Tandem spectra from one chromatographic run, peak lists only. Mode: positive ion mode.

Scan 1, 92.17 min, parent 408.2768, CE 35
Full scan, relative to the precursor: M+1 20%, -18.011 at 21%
DOMINANT | 318.935
MAJOR | 201.191, 358.987, 373.174, 168.899, 298.135, 183.086
MINOR | 311.692, 189.220, 350.102, 251.227, 341.148, 391.293, 366.317, 351.315, 293.188, 245.193, 314.688, 308.254, 143.040, 173.055, 354.266, 367.234, 355.357, 123.057, 337.297, 151.080, 278.139

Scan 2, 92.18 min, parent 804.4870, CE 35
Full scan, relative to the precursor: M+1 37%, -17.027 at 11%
DOMINANT | 787.222
MINOR | 683.390, 743.389, 699.551, 251.178, 440.938, 777.448, 505.211
TRACE | 740.047, 506.943

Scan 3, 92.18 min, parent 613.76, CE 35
DOMINANT | 596.344, 355.756
MAJOR | 483.110, 493.001, 523.078, 247.183, 451.155
MINOR | 233.128, 569.148, 395.253, 358.885, 556.052, 356.357, 354.348, 595.056
TRACE | 491.531

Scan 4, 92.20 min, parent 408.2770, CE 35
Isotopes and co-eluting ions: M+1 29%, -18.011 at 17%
DOMINANT | 390.972
MAJOR | 390.177, 286.720, 318.938, 359.157, 351.923, 363.320, 373.281
MINOR | 377.045, 241.090, 140.927, 353.763, 265.189, 367.249, 281.335, 337.204, 273.235, 191.158, 183.225, 314.660, 164.933, 311.941, 151.150, 303.164, 172.907, 342.896, 357.408, 238.066

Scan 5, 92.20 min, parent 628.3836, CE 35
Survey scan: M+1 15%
DOMINANT | 611.252
MINOR | 398.437, 600.922, 507.054

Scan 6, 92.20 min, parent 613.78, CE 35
DOMINANT | 596.170, 595.475, 361.217, 447.151, 358.148, 465.247
MAJOR | 355.992, 270.149, 373.093, 331.017, 383.253, 504.814, 449.382, 597.372, 500.058, 493.203, 550.453
MINOR | 599.177, 508.856, 295.204, 410.228, 528.333, 567.522, 556.189, 413.098, 505.524

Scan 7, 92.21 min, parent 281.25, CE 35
DOMINANT | 263.120, 245.282
MAJOR | 239.269
MINOR | 205.164, 223.159, 182.916, 272.172, 221.144, 237.152, 161.116, 139.122, 250.177, 251.095, 235.031, 123.001
TRACE | 225.006

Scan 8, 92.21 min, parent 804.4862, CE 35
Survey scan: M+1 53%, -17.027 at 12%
DOMINANT | 787.372
MINOR | 373.303, 699.398, 683.589, 269.155, 655.473, 664.930, 417.286
TRACE | 524.320, 313.164, 491.477

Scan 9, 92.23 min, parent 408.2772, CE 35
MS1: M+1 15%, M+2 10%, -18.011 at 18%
DOMINANT | 390.307
MAJOR | 287.197, 359.193
MINOR | 257.154, 302.784, 341.321, 208.868, 346.219, 235.981, 342.893, 377.658, 367.337, 313.378, 391.146, 168.925, 145.066, 350.287
TRACE | 301.142, 226.926, 183.056, 281.116, 192.972

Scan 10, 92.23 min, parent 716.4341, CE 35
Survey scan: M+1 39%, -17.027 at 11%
DOMINANT | 699.329
MINOR | 595.272, 698.141, 611.321
TRACE | 416.782

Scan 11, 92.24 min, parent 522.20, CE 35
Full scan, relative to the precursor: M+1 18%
DOMINANT | 479.532, 486.589
MAJOR | 503.765, 504.477, 238.064, 491.672, 319.250, 357.411
MINOR | 389.297, 408.049, 490.482, 480.398, 494.249, 455.795

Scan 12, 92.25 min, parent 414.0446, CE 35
DOMINANT | 395.352, 324.047
MAJOR | 396.152
MINOR | 179.136, 311.847, 385.659, 339.788, 325.302, 242.858, 300.134, 315.934, 347.173, 411.384, 265.279, 378.134, 319.310, 377.400, 285.213, 308.157, 353.086, 340.423, 301.053, 355.411, 213.111, 354.341
TRACE | 382.218, 152.967, 303.357

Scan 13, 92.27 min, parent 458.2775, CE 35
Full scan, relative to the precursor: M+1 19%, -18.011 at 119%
DOMINANT | 440.475, 281.118, 409.290, 397.460, 194.954
MAJOR | 354.173, 404.047, 392.155, 439.500, 416.945, 398.444, 369.120, 430.054, 277.994
MINOR | 407.226, 421.138, 441.464, 335.268, 391.151, 389.720, 340.999, 139.106, 207.181

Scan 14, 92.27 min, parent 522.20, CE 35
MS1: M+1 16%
DOMINANT | 486.265, 289.028, 294.935, 342.938, 257.996, 463.653, 296.308
MAJOR | 505.189

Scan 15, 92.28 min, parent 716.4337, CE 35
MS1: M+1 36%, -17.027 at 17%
DOMINANT | 699.314
MINOR | 595.139, 654.589, 225.129
TRACE | 445.291, 551.647

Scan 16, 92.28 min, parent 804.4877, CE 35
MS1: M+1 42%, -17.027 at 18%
DOMINANT | 787.245
MAJOR | 683.392
MINOR | 743.313, 611.478, 383.263, 699.121
TRACE | 602.356

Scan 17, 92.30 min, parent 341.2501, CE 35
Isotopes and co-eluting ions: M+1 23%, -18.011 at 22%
DOMINANT | 323.260
MINOR | 298.969, 305.326, 168.889
TRACE | 187.061, 211.121, 190.849, 158.990

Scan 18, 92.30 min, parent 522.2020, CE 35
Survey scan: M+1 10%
DOMINANT | 504.812, 476.535, 503.877
MAJOR | 249.215
MINOR | 460.246, 310.080, 421.818, 486.670

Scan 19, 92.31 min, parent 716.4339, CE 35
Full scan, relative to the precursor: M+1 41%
DOMINANT | 699.285
MINOR | 595.196, 698.267, 680.084, 373.345
TRACE | 329.102, 265.132, 491.553

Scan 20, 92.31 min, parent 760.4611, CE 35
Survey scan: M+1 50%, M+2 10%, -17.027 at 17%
DOMINANT | 743.294
MINOR | 639.256, 373.200

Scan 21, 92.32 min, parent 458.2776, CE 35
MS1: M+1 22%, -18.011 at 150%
DOMINANT | 440.240, 441.342
MAJOR | 439.479, 354.881
MINOR | 411.150, 383.263, 415.503, 427.387, 412.309, 368.289, 373.216, 366.050, 198.903, 221.975, 417.497, 403.190, 288.015, 421.679, 266.142, 353.278, 380.679, 318.395, 423.422, 307.980, 376.054, 154.928
TRACE | 297.000, 338.308

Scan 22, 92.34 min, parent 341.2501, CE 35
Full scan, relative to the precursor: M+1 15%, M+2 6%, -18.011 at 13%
DOMINANT | 323.339
MINOR | 305.198
TRACE | 247.224, 295.369

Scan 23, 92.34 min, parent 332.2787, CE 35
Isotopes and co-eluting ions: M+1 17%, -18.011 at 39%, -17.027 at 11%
DOMINANT | 279.293, 315.107, 314.041, 247.112
MAJOR | 296.226, 283.084, 137.070, 304.198, 178.969, 276.021, 169.006, 112.846
MINOR | 211.039, 197.162, 238.198, 242.307, 194.850, 165.167, 183.186, 129.136, 301.306, 161.147, 150.115, 265.243, 287.052, 256.905, 269.213, 250.949

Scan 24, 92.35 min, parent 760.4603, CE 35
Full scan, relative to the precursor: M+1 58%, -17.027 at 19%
DOMINANT | 743.327
MINOR | 639.270, 742.006, 655.220, 699.374, 401.119
TRACE | 416.735, 707.077

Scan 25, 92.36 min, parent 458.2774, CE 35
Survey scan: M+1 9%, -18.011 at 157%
DOMINANT | 440.049
MAJOR | 441.341
MINOR | 409.376, 295.075, 413.722, 411.897, 417.266, 350.839, 366.130, 221.113, 430.048, 427.133
TRACE | 371.070, 423.319, 353.987, 428.220, 380.872, 180.896, 186.920

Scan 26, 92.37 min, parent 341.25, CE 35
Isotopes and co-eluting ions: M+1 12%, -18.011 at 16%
DOMINANT | 323.349
MINOR | 173.058, 305.119, 247.169

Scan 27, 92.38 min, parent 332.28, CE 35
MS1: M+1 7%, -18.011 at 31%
DOMINANT | 314.226, 279.202
MAJOR | 315.112, 155.025
MINOR | 297.117, 237.221, 301.193, 214.087, 235.189, 249.951, 221.175, 305.242, 197.046, 137.069, 162.806, 193.167, 287.997, 240.970, 284.287, 290.946
TRACE | 256.995, 253.174, 175.073

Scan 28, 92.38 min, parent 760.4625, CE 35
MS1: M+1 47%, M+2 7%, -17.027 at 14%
DOMINANT | 743.426
MINOR | 639.267, 742.813, 598.279, 655.271, 417.052, 699.511, 313.128, 445.092
TRACE | 523.205

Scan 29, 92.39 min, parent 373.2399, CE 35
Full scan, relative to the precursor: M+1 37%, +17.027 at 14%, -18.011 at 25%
DOMINANT | 355.425
MAJOR | 337.282, 279.294
MINOR | 311.087, 283.095, 173.036, 356.676, 211.168, 285.142, 339.403, 259.235, 137.023, 159.064, 225.177, 229.099
TRACE | 187.017, 299.124, 341.968, 260.038, 253.113, 151.058, 255.004

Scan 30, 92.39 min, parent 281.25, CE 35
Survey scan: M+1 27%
DOMINANT | 245.156, 263.193
MAJOR | 239.260
MINOR | 175.147, 161.092, 250.185, 189.012, 183.158, 205.206, 127.127, 265.174, 134.849, 151.125, 163.170, 253.171, 210.995, 168.902
TRACE | 200.082, 235.074, 223.222, 148.930

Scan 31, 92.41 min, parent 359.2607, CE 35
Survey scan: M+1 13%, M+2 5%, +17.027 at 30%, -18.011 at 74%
DOMINANT | 341.243
MAJOR | 251.223
MINOR | 265.321

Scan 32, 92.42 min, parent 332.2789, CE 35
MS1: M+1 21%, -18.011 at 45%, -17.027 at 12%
DOMINANT | 314.353, 279.210
MAJOR | 315.104, 297.220, 144.926, 301.201, 265.213
MINOR | 285.992, 169.068, 161.148, 296.122, 164.887, 227.230, 209.020, 281.322, 190.802, 256.194, 313.054, 240.294, 243.293, 181.077, 275.276, 138.182, 223.284, 260.972
TRACE | 241.087, 319.224, 210.894

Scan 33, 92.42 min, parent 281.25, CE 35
DOMINANT | 263.153, 245.297
MAJOR | 239.297
MINOR | 147.039, 183.124, 205.262, 104.995, 250.277, 197.105, 137.057, 222.914, 135.116
TRACE | 175.002, 189.186, 225.278, 217.211, 264.013, 221.223, 191.089, 253.267

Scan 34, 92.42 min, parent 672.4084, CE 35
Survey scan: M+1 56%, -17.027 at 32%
DOMINANT | 655.194
MINOR | 551.306, 653.989, 419.485
TRACE | 653.034

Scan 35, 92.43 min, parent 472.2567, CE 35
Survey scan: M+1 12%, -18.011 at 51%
DOMINANT | 454.217, 238.248
MAJOR | 180.907, 146.095, 434.184, 349.294, 441.392, 425.942, 233.065, 225.208
MINOR | 301.288, 406.090, 420.821, 400.191, 323.141, 155.012, 455.243, 309.121, 436.707, 244.019

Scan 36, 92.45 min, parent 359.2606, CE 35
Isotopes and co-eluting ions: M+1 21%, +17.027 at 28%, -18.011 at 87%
DOMINANT | 341.252
MAJOR | 251.266
MINOR | 265.316, 247.261

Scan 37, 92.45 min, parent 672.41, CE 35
DOMINANT | 655.280
MAJOR | 551.329
MINOR | 637.099, 644.242, 548.908

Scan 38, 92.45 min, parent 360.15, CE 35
DOMINANT | 341.269, 342.300, 325.072
MAJOR | 251.257
MINOR | 265.292, 343.173, 252.206, 288.880, 311.100, 247.205, 266.325
TRACE | 329.149, 162.947, 239.202

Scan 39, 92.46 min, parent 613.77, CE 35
DOMINANT | 521.422, 595.771, 358.130, 483.336
MAJOR | 539.323, 433.221, 423.061, 270.183, 596.407, 547.497, 554.886, 560.421, 537.060, 311.081, 292.904, 395.436, 392.199, 531.477, 350.914
MINOR | 355.065, 478.780, 335.342, 294.332, 518.580, 305.855, 377.084, 369.310, 513.177

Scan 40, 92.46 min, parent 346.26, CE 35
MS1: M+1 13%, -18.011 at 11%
DOMINANT | 328.250, 279.157, 223.142
MAJOR | 293.279, 118.959, 160.187, 169.166, 314.928, 268.912, 221.075
MINOR | 297.027, 199.199, 183.040, 311.337, 143.187, 120.940, 214.121, 154.930, 257.199, 136.928, 261.090, 329.248, 224.889, 209.204, 181.029, 170.849
TRACE | 304.917

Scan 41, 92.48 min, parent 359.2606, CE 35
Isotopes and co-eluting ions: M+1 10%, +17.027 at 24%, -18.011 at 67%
DOMINANT | 341.254
MAJOR | 251.243

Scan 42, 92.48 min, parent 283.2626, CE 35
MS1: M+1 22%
DOMINANT | 265.169
MAJOR | 247.261, 135.105
MINOR | 109.069, 100.929, 225.002, 248.228, 205.206, 207.197, 121.095, 149.025, 96.926, 169.003, 222.822, 136.987, 114.843, 93.043, 209.065
TRACE | 191.176, 185.041, 151.199, 157.122, 153.195

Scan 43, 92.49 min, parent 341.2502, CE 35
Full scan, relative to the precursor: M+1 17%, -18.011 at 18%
DOMINANT | 325.283
MINOR | 249.019, 109.039, 110.940, 136.967
TRACE | 174.963

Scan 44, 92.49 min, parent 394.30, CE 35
DOMINANT | 376.271, 385.113, 377.260
MAJOR | 218.852, 306.077, 264.267, 211.163, 223.051, 362.811, 313.049, 323.137
MINOR | 286.737, 357.854, 208.196, 247.069, 358.804, 274.027, 202.200, 285.260, 176.841, 351.105, 374.153, 180.974, 326.817, 281.796, 289.258, 236.902

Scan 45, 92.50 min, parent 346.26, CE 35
DOMINANT | 279.205, 328.308
MAJOR | 329.303, 155.005, 183.038, 257.163
MINOR | 261.252, 251.217, 304.978, 269.015, 217.144, 140.966, 281.305, 297.266, 148.990, 265.245, 207.195, 122.928, 151.011, 190.148, 262.855, 287.093, 271.312, 214.013, 315.062, 159.135, 235.253, 275.260

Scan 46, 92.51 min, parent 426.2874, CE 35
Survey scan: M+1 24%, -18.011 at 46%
DOMINANT | 408.340
MAJOR | 407.707, 409.213, 301.335, 224.071
MINOR | 339.401, 355.391, 363.197, 353.271, 398.459, 391.311, 222.984, 319.322, 241.994, 254.309, 209.213, 153.012, 406.174, 373.370, 381.237, 390.458, 281.972, 160.950, 385.329, 219.001, 354.703, 170.174, 189.016

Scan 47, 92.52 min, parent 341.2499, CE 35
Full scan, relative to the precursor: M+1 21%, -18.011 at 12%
DOMINANT | 325.313
MINOR | 301.306, 249.236
TRACE | 307.168, 324.707

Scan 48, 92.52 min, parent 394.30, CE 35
DOMINANT | 376.208, 311.040, 291.163
MAJOR | 324.402, 219.094, 197.222, 349.358, 359.208, 309.302, 331.063, 279.721, 377.223, 235.152
MINOR | 269.161, 304.962, 299.098, 226.091, 141.062, 378.944

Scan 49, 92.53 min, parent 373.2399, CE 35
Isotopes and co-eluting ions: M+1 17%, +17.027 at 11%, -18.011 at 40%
DOMINANT | 355.212
MAJOR | 282.762
MINOR | 339.332, 211.138, 281.353, 186.948, 265.047, 354.220, 279.209, 133.153, 356.680, 159.021, 337.318, 178.910, 327.256, 246.261, 364.042, 163.099, 299.340, 338.007, 270.826, 346.337
TRACE | 330.391

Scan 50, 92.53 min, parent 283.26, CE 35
DOMINANT | 265.191, 247.266
MAJOR | 225.112
MINOR | 100.884, 107.041, 177.165, 241.298, 164.962, 94.986, 163.062, 167.022, 149.045, 135.062, 204.976, 124.943
TRACE | 93.010

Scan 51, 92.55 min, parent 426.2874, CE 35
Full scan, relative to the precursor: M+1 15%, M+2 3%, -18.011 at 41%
DOMINANT | 408.080, 336.323
MAJOR | 409.261
MINOR | 357.193, 390.320, 281.285, 354.397, 147.190, 340.834, 314.203, 139.043, 319.220, 364.060, 396.734, 280.312, 335.037, 391.354, 264.183
TRACE | 263.052, 365.359, 377.351, 322.896

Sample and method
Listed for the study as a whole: food metagenome, blank sample
MS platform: LTQ-FT (Thermo Fisher Scientific)
Sample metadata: food: Honey; organism: food metagenome
Dataset: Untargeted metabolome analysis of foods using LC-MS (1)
